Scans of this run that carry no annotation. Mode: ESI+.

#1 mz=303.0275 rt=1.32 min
190.9885:31.1
218.9835:100.0
233.0105:35.1

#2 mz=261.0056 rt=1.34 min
162.9934:7.5
190.0042:8.7
190.9884:77.5
218.9835:100.0
233.0102:9.5

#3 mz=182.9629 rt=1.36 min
105.0029:4.4
116.9882:6.8
134.9987:63.9
144.9835:8.1
153.0094:36.0
162.9938:100.0

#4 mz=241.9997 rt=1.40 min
134.9986:11.3
153.0091:11.7
162.9935:28.9
190.9885:100.0
218.9835:91.2

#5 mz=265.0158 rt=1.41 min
134.9985:8.8
153.0091:5.7
162.9934:18.1
190.9884:74.3
200.9731:4.2
218.9835:100.0

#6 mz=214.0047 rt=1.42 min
134.9984:13.1
144.9832:10.1
153.0090:10.5
162.9933:91.3
165.9511:9.3
172.9787:7.9
175.9366:10.4
190.9882:100.0
193.9469:26.1

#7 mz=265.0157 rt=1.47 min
134.9990:10.6
153.0097:4.1
162.9941:17.9
172.9786:11.0
190.9891:74.2
200.9735:18.2
218.9842:100.0

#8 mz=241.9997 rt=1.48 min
134.9986:10.8
153.0092:12.0
162.9935:28.4
190.9885:100.0
218.9836:89.7

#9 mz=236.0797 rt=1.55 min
149.0109:28.4
162.0427:100.0
177.0661:19.2

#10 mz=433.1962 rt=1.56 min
149.0110:56.1
162.0427:11.0
177.0661:21.4
192.0896:7.9
236.0795:100.0
253.0547:7.9

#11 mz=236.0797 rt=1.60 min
149.0110:26.5
162.0427:100.0
177.0663:19.1

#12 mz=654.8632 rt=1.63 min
235.0567:29.6
251.0307:100.0

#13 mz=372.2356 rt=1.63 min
95.0599:33.3
154.1335:100.0
175.1186:6.3
198.1234:73.1

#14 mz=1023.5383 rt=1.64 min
122.9241:92.0
124.9227:17.2
152.0713:10.4
206.8854:100.0
208.8842:14.6
208.9717:40.2
251.0296:15.0
274.8725:39.6
290.8472:80.1
292.8455:36.9
344.9996:29.3
596.8509:11.1
597.1357:11.8
598.0974:11.5
650.6589:10.9
728.6179:11.6
978.9067:11.6

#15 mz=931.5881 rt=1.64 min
122.9241:62.9
124.9222:14.6
190.9117:23.0
206.8857:100.0
208.8840:36.0
208.9724:38.5
251.0309:5.1
274.8733:50.0
276.8723:16.9
276.9600:4.7
290.8476:40.8
292.8462:17.3
292.9336:7.3
344.9988:64.4
358.8347:5.3
382.9556:5.3

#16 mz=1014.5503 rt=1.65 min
122.9240:49.4
190.9113:15.4
206.8642:7.0
206.8855:100.0
208.9720:11.4
251.0298:7.6
274.8730:49.9
290.8470:52.8
329.0268:4.4
344.9982:11.6
358.8344:5.3
928.3570:4.6

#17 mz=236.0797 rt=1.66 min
149.0110:27.3
162.0427:100.0
177.0662:15.6

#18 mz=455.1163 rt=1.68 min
112.8953:100.0
208.9723:21.3
210.9697:12.5
455.1161:27.0

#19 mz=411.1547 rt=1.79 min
104.1065:100.0
112.0501:66.7
184.0637:68.5

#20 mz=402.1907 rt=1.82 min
104.1065:21.8
175.1181:4.2
184.0633:100.0

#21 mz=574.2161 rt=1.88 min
104.0525:33.2
131.0700:8.2
133.0315:51.1
150.0582:100.0

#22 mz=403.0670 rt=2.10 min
107.8906:5.8
195.0079:8.3
201.0353:7.5
241.0137:100.0

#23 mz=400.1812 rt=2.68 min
136.0613:100.0
178.0718:7.6
208.0827:4.8
232.0826:10.9
250.0933:10.6
268.1040:76.2

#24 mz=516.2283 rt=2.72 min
86.0960:54.8
132.1014:100.0
148.4996:5.2
148.5111:4.6
148.5218:6.8
173.5100:10.3
418.2444:4.3

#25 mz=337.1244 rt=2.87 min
113.0163:42.6
118.0857:19.8
141.0113:45.9
142.0190:11.7
206.0525:4.2
207.0584:14.6
221.0372:5.5
235.0532:91.5
246.0694:16.4
260.0861:7.6
261.0928:100.0
276.1165:29.8
294.1266:10.6

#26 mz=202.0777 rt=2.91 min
86.0959:100.0
130.0647:21.4
157.0755:29.5

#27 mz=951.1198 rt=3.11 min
344.0650:4.2
362.0762:20.5
403.0931:7.4
456.1183:8.1
474.1293:19.6
492.1396:100.0

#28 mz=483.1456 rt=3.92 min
202.1068:8.0
282.0450:100.0
282.0783:4.2
296.0958:8.1
300.0548:16.9
305.1886:6.1
308.0977:7.0
336.0922:82.2
353.0826:23.3
354.1030:84.9
366.1026:11.1
483.1445:19.7

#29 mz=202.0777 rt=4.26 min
86.0960:100.0
98.6914:4.0
132.1014:18.8
173.5019:20.4
173.5202:6.8

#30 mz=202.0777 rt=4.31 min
86.0960:100.0
132.1013:11.9
173.4987:5.6
173.5170:7.7

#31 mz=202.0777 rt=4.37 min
86.0960:100.0
118.2027:5.4
128.0388:4.9
132.1016:13.2
173.4995:7.3
173.5168:10.9

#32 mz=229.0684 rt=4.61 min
86.0959:76.9
105.0094:4.7
116.0700:100.0
173.5043:27.2
183.4076:4.5

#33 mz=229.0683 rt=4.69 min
86.0960:81.2
88.4244:6.3
88.4473:5.3
92.8108:6.0
116.0701:100.0
141.5166:6.8
163.8047:6.2
173.5102:17.9

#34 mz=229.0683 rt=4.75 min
86.0960:88.2
94.8282:5.5
116.0700:100.0
173.5016:18.5
190.7483:6.8

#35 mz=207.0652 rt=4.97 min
144.0441:11.4
162.0548:100.0

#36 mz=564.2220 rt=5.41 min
116.0695:4.9
133.0966:6.1
134.0422:4.6
169.8065:5.2
180.0666:5.7
198.0217:100.0
252.0683:8.5
270.0787:39.9
296.1512:6.0
384.1636:5.5
392.2081:5.6
402.1675:5.6
455.1856:6.2

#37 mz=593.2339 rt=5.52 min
123.0247:4.2
146.0600:9.0
155.0701:8.5
188.0702:100.0
205.0968:9.6
227.0905:19.8
269.0805:38.1
336.0688:4.1

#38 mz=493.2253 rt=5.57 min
188.0702:27.1
347.1680:10.5
461.3664:5.1
493.2259:100.0

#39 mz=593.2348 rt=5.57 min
146.0597:9.0
155.0699:11.3
188.0705:100.0
205.0976:6.2
227.0918:17.7
269.0813:22.1

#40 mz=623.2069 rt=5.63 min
146.0600:8.6
188.0705:100.0
205.0973:7.2
299.0922:29.6

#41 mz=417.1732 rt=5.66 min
191.1039:13.4
203.0529:4.6
237.1096:100.0
255.0653:27.3
255.1202:9.1
399.1633:18.9
417.1744:6.2

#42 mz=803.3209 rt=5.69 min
146.0594:11.7
188.0703:100.0
205.0972:9.5
566.2807:4.0

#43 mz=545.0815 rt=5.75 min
123.0434:17.1
173.9606:11.8
185.9608:5.3
188.0708:8.0
190.0313:5.6
199.9753:6.2
215.9717:9.5
233.9823:12.7
235.9766:8.8
246.9924:39.4
258.9922:11.9
275.9926:100.0
277.0034:9.8
287.9894:5.2
294.0031:20.9
302.2713:5.1
376.4662:5.1

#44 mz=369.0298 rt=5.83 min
109.9849:4.5
117.0337:9.0
145.0279:53.6
149.0593:4.4
166.9810:5.5
177.0543:100.0
207.0628:6.1
224.9888:5.6
242.9979:18.8
266.9978:26.1
281.0126:10.6
285.0089:7.4
293.0134:19.7
309.0081:5.9
321.0077:17.8
351.0185:8.3
369.0296:37.1

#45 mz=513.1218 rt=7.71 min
191.1438:5.7
209.1524:8.2
213.0738:7.0
268.1999:4.9
301.1975:5.2
315.1395:9.1
338.3498:5.1
345.7692:5.0
351.0882:13.5
357.1156:100.0
513.1216:38.5

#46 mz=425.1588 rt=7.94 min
104.4778:5.7
113.3023:5.7
118.1784:5.0
132.0441:9.4
132.0804:16.6
148.5155:12.7
160.0753:100.0
173.5038:14.8

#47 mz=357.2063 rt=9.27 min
86.0960:100.0
173.5049:10.8
199.1801:15.1

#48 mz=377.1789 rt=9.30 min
86.0959:100.0
101.3481:5.5
120.0803:31.6
141.5074:5.6
141.6982:5.4
152.4869:6.0
159.2824:5.8
173.5152:24.6
185.1647:35.5

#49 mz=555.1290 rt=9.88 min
271.0599:21.6
285.0756:79.7
404.0898:5.6
415.0810:43.2
429.0955:6.9
430.1041:100.0
555.1273:20.9

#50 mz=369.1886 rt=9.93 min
119.0488:10.4
147.0440:13.7
155.1973:3.6
175.0385:46.4
183.1838:3.6
198.8486:3.7
207.0648:35.4
207.1010:18.0
207.1366:4.9
213.7611:3.9
245.0424:5.1
271.0609:7.0
283.0600:28.4
369.1888:100.0

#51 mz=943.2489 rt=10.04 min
153.0181:100.0
177.0185:7.9
179.0338:8.6
191.0341:23.7
195.0291:12.9
219.0291:25.3
249.0387:5.8
261.0398:14.6
279.0509:10.7
297.0630:7.9
341.1037:23.9
367.0839:5.1
493.1126:10.3
517.1178:9.0
601.1379:32.0
679.1482:5.2

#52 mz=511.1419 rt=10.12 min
82.1128:5.4
177.0542:9.8
451.1224:8.7
493.1314:28.0
511.1418:100.0

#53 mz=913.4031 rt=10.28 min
249.1454:4.3
293.1356:15.2
353.1567:7.7
397.1465:44.8
477.2453:18.6
539.1513:4.3
539.2457:100.0

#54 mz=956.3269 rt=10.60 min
118.0856:15.6
119.0485:8.6
143.0269:13.3
147.0436:100.0
167.0704:9.2
169.0664:28.8
184.0906:19.4
202.1005:48.1
205.0856:10.9
229.0854:8.3
263.1060:7.1
291.1015:12.7
323.1280:14.6
336.1007:6.6
337.1086:8.9
351.1235:19.3
353.1011:6.6
368.1249:14.5
383.1488:79.7
496.4638:6.3
684.9120:5.5
702.2494:7.6

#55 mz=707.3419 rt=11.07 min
95.0851:4.4
121.1007:4.7
135.1162:4.5
137.0956:6.4
139.1113:4.6
149.1322:4.2
161.1321:4.7
181.1218:8.2
207.1376:4.2
221.1533:4.0
231.2106:9.1
241.1947:9.5
249.2211:24.8
259.2056:11.8
277.2161:100.0
287.1187:6.2
295.2267:58.8
309.1883:6.0
335.2044:5.2
352.2306:6.7
398.2361:15.3
416.2464:4.3

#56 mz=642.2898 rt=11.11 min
97.0279:7.4
136.0614:100.0
188.8092:5.5
233.9459:5.5

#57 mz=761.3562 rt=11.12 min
186.1484:4.6
199.7962:4.2
283.0804:6.3
285.0937:11.0
287.0738:5.9
345.0795:30.2
347.0947:100.0
508.1490:4.9
537.2949:5.1
581.1446:5.9
599.3035:44.6

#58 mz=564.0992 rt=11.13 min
146.0267:8.8
147.0437:12.3
175.9835:11.0
179.0700:4.3
209.0265:100.0
221.9894:9.7

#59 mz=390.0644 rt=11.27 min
153.0181:100.0
196.0429:20.6
264.0321:4.3
348.0554:6.8
372.0543:6.2

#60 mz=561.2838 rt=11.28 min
133.1253:36.0
139.1111:35.6
242.8875:38.7
293.2121:44.2
526.2998:100.0
544.3070:80.6

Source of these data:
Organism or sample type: Sorghum bicolor
MS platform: Orbitrap Fusion
Material: root
Strain: accession PI29
Method: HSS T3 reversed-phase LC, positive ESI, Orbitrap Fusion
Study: Sorghum Root Metabolomics
Tags: Sorghum, root, plant
MassIVE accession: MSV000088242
